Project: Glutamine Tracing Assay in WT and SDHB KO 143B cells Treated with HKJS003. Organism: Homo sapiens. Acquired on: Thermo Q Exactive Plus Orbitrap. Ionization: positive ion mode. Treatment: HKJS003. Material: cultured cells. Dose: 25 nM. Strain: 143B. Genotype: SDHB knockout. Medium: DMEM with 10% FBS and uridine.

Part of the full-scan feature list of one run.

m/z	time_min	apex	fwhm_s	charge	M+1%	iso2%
83.061	0.15	4.8e5	28	-	-	-
104.107	0.24	1.1e6	9	-	-	-
104.107	0.34	6.9e5	9	-	-	-
114.067	0.39	5.0e5	22	-	-	-
104.107	0.63	7.5e5	12	-	-	-
88.076	0.66	2.9e6	7	-	-	-
83.061	0.73	5.4e5	256	-	-	-
74.097	0.76	6.0e6	7	-	-	-
88.076	0.81	3.1e6	15	-	-	-
74.097	0.88	5.3e6	9	-	-	-
74.097	1.12	5.9e6	20	1	5	-
157.170	1.29	2.4e6	54	1	9	-
104.107	1.32	6.7e5	9	-	-	-
74.097	1.39	5.6e6	7	-	-	-
114.067	1.39	5.1e5	61	-	-	-
88.076	1.49	3.1e6	44	-	-	-
74.097	1.56	5.4e6	19	-	-	-
104.107	1.61	8.6e5	12	-	-	-
104.107	1.83	5.4e5	13	-	-	-
339.290	1.88	1.4e6	7	1	24	-
385.274	1.88	4.7e5	9	1	24	-
520.355	1.90	5.2e5	7	1	29	-
680.481	1.95	8.4e5	10	1	46	10
708.512	1.95	6.3e5	10	1	44	11
768.553	1.95	4.9e5	10	1	47	-
750.543	1.95	4.8e5	7	1	47	-
391.284	1.98	6.5e6	9	1	25	-
149.023	1.98	2.3e6	10	1	8	-
436.342	1.98	1.8e6	12	1	28	5
663.454	1.98	1.1e6	10	1	47	12
724.528	1.98	6.2e5	9	1	46	16
766.538	1.98	5.3e5	10	1	53	-
832.585	2.00	1.8e6	13	1	51	-
836.615	2.00	7.2e5	16	1	51	-
830.569	2.00	4.7e5	12	1	56	-
808.585	2.02	3.9e6	14	1	46	-
810.600	2.02	2.4e6	17	1	50	-
768.589	2.02	2.2e6	16	1	53	-
806.569	2.02	2.0e6	14	1	52	-
794.605	2.02	1.6e6	16	1	49	-
834.600	2.02	1.4e6	14	1	47	-
792.590	2.02	1.1e6	14	1	48	-
610.185	2.02	1.0e6	22	1	57	40
536.166	2.02	9.9e5	16	1	45	28
796.620	2.02	9.9e5	20	1	51	-
87.400	2.02	8.3e5	7	-	-	-
766.574	2.02	7.9e5	13	1	46	-
744.554	2.02	6.5e5	19	1	54	-
820.621	2.02	5.0e5	19	1	47	-
758.570	2.05	1.3e7	16	1	45	-
784.585	2.05	5.0e6	16	1	47	-
782.569	2.05	3.0e6	16	1	47	-
393.286	2.05	2.5e6	10	1	21	-
730.539	2.05	1.8e6	14	1	45	-
376.259	2.05	1.2e6	10	1	23	5
756.554	2.05	1.1e6	13	1	48	-
780.554	2.05	8.9e5	13	1	47	-
716.559	2.05	7.3e5	17	1	55	-
84.285	2.05	6.2e5	16	-	-	-
786.601	2.07	1.8e7	20	1	48	21
732.554	2.07	1.5e7	17	1	45	22
704.523	2.07	1.8e6	13	1	43	-
770.604	2.07	1.5e6	19	1	50	-
772.585	2.07	1.3e6	17	1	51	-
184.074	2.07	7.3e5	24	1	7	-
760.585	2.09	2.3e7	22	1	45	19
746.606	2.09	6.5e6	24	1	48	-
718.575	2.09	5.0e6	19	1	45	17
744.590	2.09	2.9e6	20	1	47	-
706.538	2.09	2.1e6	17	1	43	28
772.621	2.09	1.8e6	24	1	52	-
746.569	2.09	1.6e6	20	1	51	18
84.509	2.09	1.1e6	20	1	4	-
87.400	2.09	8.8e5	13	-	-	-
81.395	2.09	7.3e5	16	-	-	-
678.507	2.09	6.7e5	13	1	41	22
692.559	2.09	6.7e5	20	1	41	20
774.599	2.09	6.1e5	23	-	-	-
684.203	2.09	5.8e5	26	1	63	48
84.621	2.09	4.8e5	20	1	12	-
431.095	2.12	1.0e6	12	1	28	-
814.632	2.12	7.1e5	26	1	54	20
701.560	2.14	8.9e5	16	1	41	-
675.544	2.17	5.0e5	16	1	40	16
703.575	2.22	3.9e6	20	1	43	17
331.205	2.22	8.5e5	9	1	18	-
748.613	2.22	8.5e5	29	1	26	-
269.165	2.22	5.0e5	12	1	19	-
524.372	2.24	2.1e6	12	1	31	10
114.038	2.24	9.2e5	9	-	-	-
508.377	2.24	6.3e5	12	1	25	-
335.106	2.26	1.1e7	9	1	17	4
160.043	2.26	1.0e7	9	1	7	4
380.164	2.26	7.5e6	9	1	18	4
176.071	2.26	5.6e6	9	1	13	-
522.356	2.26	3.1e6	10	1	29	-
88.076	2.26	2.8e6	35	-	-	-
434.339	2.26	6.1e5	10	1	28	-
480.345	2.26	5.4e5	10	1	23	-
774.636	2.29	1.1e6	30	1	48	13
